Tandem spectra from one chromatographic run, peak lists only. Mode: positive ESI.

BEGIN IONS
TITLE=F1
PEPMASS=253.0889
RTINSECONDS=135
195.0358 999
116.9682 870
59.0641 465
253.0878 112
134.9782 67
88.9385 50
114.9532 36
END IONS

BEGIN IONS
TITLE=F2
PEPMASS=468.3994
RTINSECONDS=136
415.3565 999
433.3709 329
405.3754 301
451.3725 254
391.3555 237
433.3470 125
427.0216 124
232.9865 91
468.4013 86
397.3383 80
161.1304 76
133.0963 69
137.1454 47
295.1893 34
END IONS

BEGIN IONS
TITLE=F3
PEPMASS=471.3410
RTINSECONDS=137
471.3430 999
453.1788 626
411.1641 77
310.1669 67
411.0305 48
308.9260 33
411.3000 19
295.1917 16
END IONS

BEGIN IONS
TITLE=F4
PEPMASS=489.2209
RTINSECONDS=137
489.2203 999
232.9820 432
295.0020 171
251.0001 104
148.8879 94
146.8734 87
295.1893 38
429.0133 30
END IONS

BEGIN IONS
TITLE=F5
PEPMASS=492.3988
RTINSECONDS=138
475.3748 999
195.0390 747
141.0207 714
159.0264 590
251.2019 530
474.2426 437
451.3184 426
439.3726 420
285.1908 339
283.3476 338
492.3976 297
439.3542 280
109.1031 279
251.1952 212
223.1668 100
146.8744 81
END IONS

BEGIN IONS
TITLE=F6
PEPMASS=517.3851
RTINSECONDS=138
517.3856 999
397.1954 150
457.1734 69
303.2448 56
293.2257 55
405.1225 52
237.1405 49
461.1845 41
476.3307 14
END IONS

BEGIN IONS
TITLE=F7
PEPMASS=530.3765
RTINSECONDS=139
489.2222 999
232.9833 299
530.3825 241
471.3113 77
489.3246 43
250.9963 42
507.2283 42
295.1959 31
148.8927 28
387.1274 26
END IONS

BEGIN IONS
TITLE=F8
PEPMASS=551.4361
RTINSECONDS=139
295.1958 999
491.2305 770
551.4353 534
184.0749 314
493.2318 150
234.9906 121
313.2058 108
232.9841 60
490.2183 50
295.2212 39
185.0712 31
533.3843 26
491.3605 25
355.2492 21
END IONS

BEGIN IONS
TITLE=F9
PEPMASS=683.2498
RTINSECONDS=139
427.0125 999
683.2510 764
324.9063 122
445.0219 100
232.9830 60
554.8342 36
342.9126 23
623.0355 20
489.3525 20
END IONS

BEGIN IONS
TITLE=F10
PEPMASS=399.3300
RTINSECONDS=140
279.2158 999
378.6766 497
232.9808 456
339.2435 379
299.1566 269
279.0168 250
280.2218 219
297.2274 161
199.0743 132
143.0877 89
59.0652 72
297.2468 64
281.2230 63
148.8874 46
124.9978 42
357.2542 35
86.1003 35
317.1557 33
298.1900 32
240.1073 29
END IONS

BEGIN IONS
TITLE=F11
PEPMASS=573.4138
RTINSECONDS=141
453.1843 999
573.4153 830
195.0354 742
555.3302 294
513.2068 291
513.3195 199
532.2676 169
195.0509 149
116.9661 139
554.3347 130
471.1997 127
513.2350 100
555.4352 78
487.2544 73
104.1064 64
333.2104 60
555.4502 52
546.3453 51
514.2902 50
513.3725 50
488.2778 49
379.2937 43
537.4293 42
232.9882 34
487.2675 24
104.1130 22
END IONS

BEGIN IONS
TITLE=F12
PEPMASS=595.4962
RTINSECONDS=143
577.4800 999
559.4683 649
595.4901 630
391.3587 188
435.3444 159
405.3764 126
401.1889 113
560.4661 97
481.3965 92
184.0746 73
555.3640 71
541.4661 66
575.6595 66
185.1177 63
523.4516 63
535.2988 59
277.2232 57
562.3081 49
513.4670 47
375.3603 46
447.3450 43
399.3191 41
305.2489 40
261.2213 39
319.1990 37
185.0762 35
421.3859 33
104.1093 33
END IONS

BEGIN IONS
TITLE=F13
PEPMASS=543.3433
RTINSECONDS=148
543.3447 999
506.3596 147
104.1082 102
513.8076 65
459.2188 43
341.3041 33
506.2941 24
240.0977 19
162.9488 19
541.6199 16
447.2166 16
447.2862 15
503.2500 15
86.0980 12
323.2282 11
316.9526 10
236.9839 9
403.2031 7
260.9232 7
504.7995 7
319.9955 7
184.0726 7
192.9556 7
461.2305 6
483.1980 6
477.2192 6
290.9331 5
473.2361 5
END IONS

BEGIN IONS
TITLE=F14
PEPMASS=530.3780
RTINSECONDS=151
530.3776 999
471.3048 490
427.2851 103
104.1086 79
489.1831 78
489.3280 67
341.3054 65
319.1928 59
161.0194 52
347.3106 44
471.1714 43
321.2104 37
507.3307 24
321.2244 19
131.0069 12
453.2942 11
429.1157 11
END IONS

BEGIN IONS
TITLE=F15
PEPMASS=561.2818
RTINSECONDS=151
561.2854 999
543.2572 283
459.2225 231
59.0628 171
520.2416 123
501.2787 91
501.2645 60
459.1997 58
520.2728 46
END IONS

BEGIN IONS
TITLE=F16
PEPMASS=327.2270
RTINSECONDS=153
327.2293 999
309.2070 137
98.9871 82
57.0866 22
152.0599 12
END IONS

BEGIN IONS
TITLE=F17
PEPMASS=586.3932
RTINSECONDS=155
220.1784 999
219.1743 813
586.3932 683
221.1804 211
526.2138 95
222.1826 62
204.1483 30
195.0336 29
END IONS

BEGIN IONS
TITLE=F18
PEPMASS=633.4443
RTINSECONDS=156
633.4391 999
299.1395 142
429.1687 82
321.2040 82
353.2002 46
427.1613 38
371.2080 23
355.2372 23
631.4562 15
END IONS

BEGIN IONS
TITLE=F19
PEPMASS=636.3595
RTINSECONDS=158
581.2435 999
621.2696 418
525.1859 239
441.9782 219
565.2050 201
469.1148 141
617.9918 130
576.1658 63
618.0208 49
184.0787 35
END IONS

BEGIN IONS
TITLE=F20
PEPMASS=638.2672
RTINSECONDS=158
582.2460 999
526.1833 280
581.2422 221
525.1804 112
337.0229 90
393.0862 63
338.0276 61
394.0910 55
470.1209 49
469.1188 28
END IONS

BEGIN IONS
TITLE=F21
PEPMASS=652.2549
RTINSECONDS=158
582.2479 999
337.0211 571
526.1810 372
338.0271 304
525.1853 286
581.2390 272
525.1649 190
394.0808 179
393.0888 90
638.3201 38
END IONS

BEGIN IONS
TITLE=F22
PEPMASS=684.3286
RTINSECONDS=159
643.3121 999
661.3275 205
639.3192 112
582.2528 107
583.2608 71
661.3101 61
581.2452 53
429.0941 51
638.3066 50
341.0164 41
583.2421 36
END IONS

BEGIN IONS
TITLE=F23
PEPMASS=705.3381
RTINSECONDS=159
705.3372 999
69.0475 132
645.3216 82
184.0701 33
69.0544 27
645.3638 20
644.3251 20
END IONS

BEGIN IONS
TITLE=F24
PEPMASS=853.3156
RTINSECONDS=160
853.3156 999
659.2862 755
217.0168 457
793.2421 23
END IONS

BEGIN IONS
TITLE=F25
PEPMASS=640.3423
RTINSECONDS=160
584.2499 999
583.2474 364
528.1879 249
527.1852 147
395.0920 104
339.0295 84
338.0259 61
526.1882 45
396.0891 44
340.0314 44
638.2717 38
582.2365 28
470.1162 24
582.4236 23
471.1290 23
394.0862 21
END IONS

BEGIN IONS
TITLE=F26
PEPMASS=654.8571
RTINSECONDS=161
637.3036 999
581.2411 498
638.3073 239
525.1787 137
582.2451 76
337.0239 53
393.0872 42
469.1137 21
END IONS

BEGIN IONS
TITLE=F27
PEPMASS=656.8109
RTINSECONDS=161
639.3099 999
637.3035 590
583.2475 348
581.2401 260
656.8076 94
582.2480 92
527.1823 84
525.1772 83
654.3257 57
526.1851 36
393.0862 30
638.3050 27
337.0202 25
640.3171 23
END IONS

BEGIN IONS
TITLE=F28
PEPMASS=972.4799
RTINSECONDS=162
637.3041 999
654.3304 251
972.4806 210
581.2404 161
END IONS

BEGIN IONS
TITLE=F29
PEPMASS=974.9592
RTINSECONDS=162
637.3019 999
659.2856 810
974.9549 748
581.2406 179
654.3296 174
966.4477 43
639.3118 41
525.1787 33
640.3195 20
END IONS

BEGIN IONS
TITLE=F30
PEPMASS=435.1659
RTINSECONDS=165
435.1678 999
229.0027 870
195.0364 334
183.0429 291
165.0301 246
379.1042 239
314.9880 186
117.0127 130
374.9389 122
116.9679 107
232.9797 82
147.0218 73
229.0307 63
375.0095 58
215.0852 53
135.0210 52
417.1680 49
159.0221 45
256.9634 43
129.0132 34
71.0520 30
217.0228 26
353.2491 22
151.1100 22
END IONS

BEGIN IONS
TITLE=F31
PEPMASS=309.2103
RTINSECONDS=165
309.2095 999
116.9747 29
59.0585 27
227.0579 27
196.0407 25
71.9554 15
END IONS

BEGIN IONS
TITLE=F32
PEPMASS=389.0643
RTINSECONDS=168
195.0360 999
116.9687 375
371.0537 163
389.0648 53
134.9790 44
152.9897 25
END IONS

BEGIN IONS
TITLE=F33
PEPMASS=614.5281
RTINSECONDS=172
579.5001 999
317.2684 612
561.4940 520
281.2496 412
597.4993 336
263.2335 317
245.2242 215
281.2702 142
597.5277 116
299.2603 110
279.2274 106
263.2504 103
203.1831 90
153.1620 79
511.2650 72
596.4005 65
179.1458 64
401.3409 64
83.0864 58
195.0385 44
562.2576 38
END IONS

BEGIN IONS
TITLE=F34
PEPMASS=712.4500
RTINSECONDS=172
712.4510 999
184.0738 369
529.4041 130
653.3736 110
652.3608 110
END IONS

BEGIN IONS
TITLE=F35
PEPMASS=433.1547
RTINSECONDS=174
377.0898 999
321.0292 872
239.0020 781
433.1508 701
314.9851 266
196.0546 210
372.9823 145
195.0319 52
END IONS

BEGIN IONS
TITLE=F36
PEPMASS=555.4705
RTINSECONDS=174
555.4672 999
59.0655 316
537.4334 249
463.1983 106
372.1009 95
267.9980 80
405.1893 74
495.2361 27
356.0660 23
END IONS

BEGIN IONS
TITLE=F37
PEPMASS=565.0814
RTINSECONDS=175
371.0537 999
195.0361 311
329.0059 159
565.0845 62
310.9969 58
116.9688 49
268.9500 41
353.0392 26
END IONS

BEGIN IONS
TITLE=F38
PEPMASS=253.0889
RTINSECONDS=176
195.0356 999
116.9683 793
59.0643 365
134.9793 67
253.0872 60
114.9526 60
152.9867 35
88.9373 28
END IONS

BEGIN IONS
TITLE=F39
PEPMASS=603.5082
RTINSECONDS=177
603.5154 999
323.2778 248
543.3709 79
435.1724 63
323.2913 55
321.2561 33
585.5089 9
END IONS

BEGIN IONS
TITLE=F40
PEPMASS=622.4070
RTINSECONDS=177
622.4083 999
184.0738 239
END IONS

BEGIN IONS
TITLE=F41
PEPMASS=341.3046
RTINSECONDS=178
341.3008 999
281.2428 235
281.2549 183
245.2251 146
214.9518 137
97.1025 123
155.1413 78
137.0976 73
323.2209 56
247.0552 49
152.0618 38
END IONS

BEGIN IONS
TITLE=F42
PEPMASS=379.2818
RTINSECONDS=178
379.2870 999
149.0215 420
258.9608 256
214.9601 182
101.0636 107
127.0835 80
195.0378 74
361.3638 34
195.0295 25
END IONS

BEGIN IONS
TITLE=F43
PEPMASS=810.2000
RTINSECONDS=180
616.1766 999
810.2034 882
557.1652 36
572.1699 24
END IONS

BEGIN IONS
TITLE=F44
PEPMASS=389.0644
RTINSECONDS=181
195.0359 999
116.9688 379
371.0542 187
389.0646 61
134.9790 46
152.9892 28
END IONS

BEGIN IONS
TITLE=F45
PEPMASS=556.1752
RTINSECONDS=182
373.1000 999
371.1079 463
357.0713 455
355.0621 363
372.1122 263
224.0621 180
223.0666 144
207.0326 104
73.0534 103
283.0530 40
281.0512 40
END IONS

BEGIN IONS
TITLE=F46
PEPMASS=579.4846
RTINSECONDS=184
561.5002 999
543.4795 668
561.4711 543
185.1181 468
139.1110 405
123.1194 382
385.2146 225
59.0610 220
277.2851 95
111.1185 60
71.0890 48
END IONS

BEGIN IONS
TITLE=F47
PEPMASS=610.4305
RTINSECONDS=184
610.4303 999
417.3711 795
151.0754 387
557.3827 266
482.3856 104
416.2133 78
593.4077 64
441.3688 54
575.3909 43
557.4150 28
593.3270 20
400.9890 16
END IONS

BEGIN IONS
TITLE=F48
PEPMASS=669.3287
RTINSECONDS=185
669.3327 999
557.2062 701
613.2662 478
613.2837 309
636.0329 300
618.0043 192
440.9838 150
651.0693 136
628.2905 134
441.9833 125
441.9922 125
313.1226 63
667.2065 46
END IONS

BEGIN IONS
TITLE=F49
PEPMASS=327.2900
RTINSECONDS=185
327.2910 999
98.9844 90
285.1441 87
233.0363 59
153.0716 48
152.0568 48
250.9994 20
END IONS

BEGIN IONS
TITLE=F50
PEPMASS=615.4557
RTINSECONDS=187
421.2500 999
END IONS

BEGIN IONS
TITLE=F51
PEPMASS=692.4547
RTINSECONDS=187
692.4540 999
184.0750 252
596.2045 39
END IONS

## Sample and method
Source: Homo sapiens
Method: QTOF positive mode
Material: plasma
Project: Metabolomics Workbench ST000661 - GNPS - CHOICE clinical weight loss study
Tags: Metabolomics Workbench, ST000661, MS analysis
